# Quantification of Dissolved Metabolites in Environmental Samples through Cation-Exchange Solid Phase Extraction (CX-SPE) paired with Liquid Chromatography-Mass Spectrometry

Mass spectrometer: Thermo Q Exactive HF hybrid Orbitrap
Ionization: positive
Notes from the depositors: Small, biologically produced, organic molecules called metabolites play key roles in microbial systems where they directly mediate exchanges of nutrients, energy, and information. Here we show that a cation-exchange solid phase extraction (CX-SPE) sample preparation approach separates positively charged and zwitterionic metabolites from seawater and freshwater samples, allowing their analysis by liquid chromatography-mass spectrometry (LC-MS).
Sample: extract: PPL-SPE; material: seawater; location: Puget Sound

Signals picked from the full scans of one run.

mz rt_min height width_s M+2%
492.876 14.92 3.6e4 15 -
168.069 14.92 3.1e4 21 -
722.863 14.92 2.4e4 13 -
352.259 14.92 1.7e4 53 -
257.932 14.94 1.2e5 17 -
103.956 14.94 2.0e4 343 -
402.139 14.94 1.8e4 13 -
384.221 14.94 1.7e4 43 -
293.058 14.94 1.7e4 10 -
240.906 14.96 6.8e4 20 -
264.884 14.96 4.6e4 26 -
612.824 14.96 3.6e4 15 -
497.831 14.96 3.5e4 17 -
475.836 14.96 2.9e4 13 -
398.811 14.97 4.2e4 21 -
480.790 14.97 1.7e4 6 -
210.112 14.97 1.6e4 41 -
144.934 14.99 3.1e4 30 -
401.869 14.99 2.4e4 12 -
296.045 15.00 6.9e4 23 -
473.975 15.00 5.5e4 11 -
340.865 15.00 5.1e4 26 -
524.770 15.00 3.3e4 11 -
593.924 15.00 2.5e4 9 -
312.040 15.00 1.9e4 11 -
591.403 15.00 1.8e4 13 -
325.884 15.00 1.7e4 20 -
284.870 15.02 1.5e5 15 -
272.970 15.02 1.0e5 127 -
404.819 15.02 7.6e4 8 -
300.843 15.02 2.8e4 15 -
303.902 15.02 2.6e4 17 -
322.825 15.02 1.7e4 29 -
324.850 15.02 1.7e4 17 -
426.801 15.04 2.1e4 16 -
306.852 15.06 8.5e4 23 -
224.979 15.06 4.7e4 72 -
180.894 15.07 6.1e4 68 -
220.887 15.07 2.7e4 74 -
346.844 15.07 2.7e4 21 -
204.913 15.09 1.6e5 391 -
223.945 15.17 4.8e4 64 -
97.051 15.19 2.2e4 26 -
112.062 15.21 8.3e4 16 -
96.056 15.21 5.0e4 26 -
70.041 15.21 2.4e4 18 -
85.051 15.21 1.8e4 22 -
376.008 15.24 2.3e4 51 -
227.175 15.27 2.4e4 574 -
108.045 15.29 1.7e4 32 -
405.199 15.31 4.1e4 66 -
198.149 15.31 1.9e4 411 -
250.051 15.34 5.6e4 69 -
245.078 15.41 2.4e4 132 -
360.867 15.42 1.8e4 79 -
442.859 15.42 1.6e4 200 -
222.879 15.44 2.0e4 53 -
121.029 15.47 1.9e4 66 -
193.095 15.50 3.3e4 113 -
198.124 15.57 2.0e4 99 -
193.002 15.64 3.7e4 93 -
214.984 15.68 1.8e4 97 -
105.045 15.70 6.0e4 42 -
207.018 15.77 4.1e4 67 -
401.207 15.77 1.8e4 15 -
178.986 15.78 3.1e4 91 -
181.170 15.78 1.6e4 346 -
139.988 15.83 4.6e4 99 -
164.971 15.85 1.8e4 72 -
165.071 15.87 2.3e4 110 -
208.934 15.87 2.0e4 61 -
209.013 15.87 1.6e4 89 -
194.997 15.87 1.6e4 61 -
137.071 15.90 1.9e4 103 -
176.139 15.90 1.8e4 460 -
156.991 15.93 3.3e4 100 -
151.035 15.93 1.8e4 16 -
256.059 15.98 2.2e4 252 -
213.094 15.98 1.6e4 23 -
294.951 16.01 4.2e4 388 -
141.983 16.01 2.3e4 69 -
115.964 16.01 1.8e4 113 -
184.889 16.18 3.4e4 28 -
162.907 16.21 2.2e4 15 -
87.092 16.36 1.2e5 14 -
250.024 16.39 1.7e4 105 -
180.109 16.39 1.7e4 195 -
95.044 16.43 1.7e4 73 -
112.062 16.48 6.7e4 13 -
96.056 16.48 5.4e4 17 -
212.074 16.48 4.1e4 10 -
120.056 16.48 2.5e4 18 -
85.051 16.48 1.8e4 13 -
70.041 16.54 2.0e4 24 -
60.067 16.61 8.7e4 783 -
275.091 16.77 1.6e4 175 -
133.097 16.79 4.2e4 49 -
400.887 16.94 6.2e4 234 -
382.877 16.95 3.0e4 133 -
404.859 16.95 1.6e4 219 -
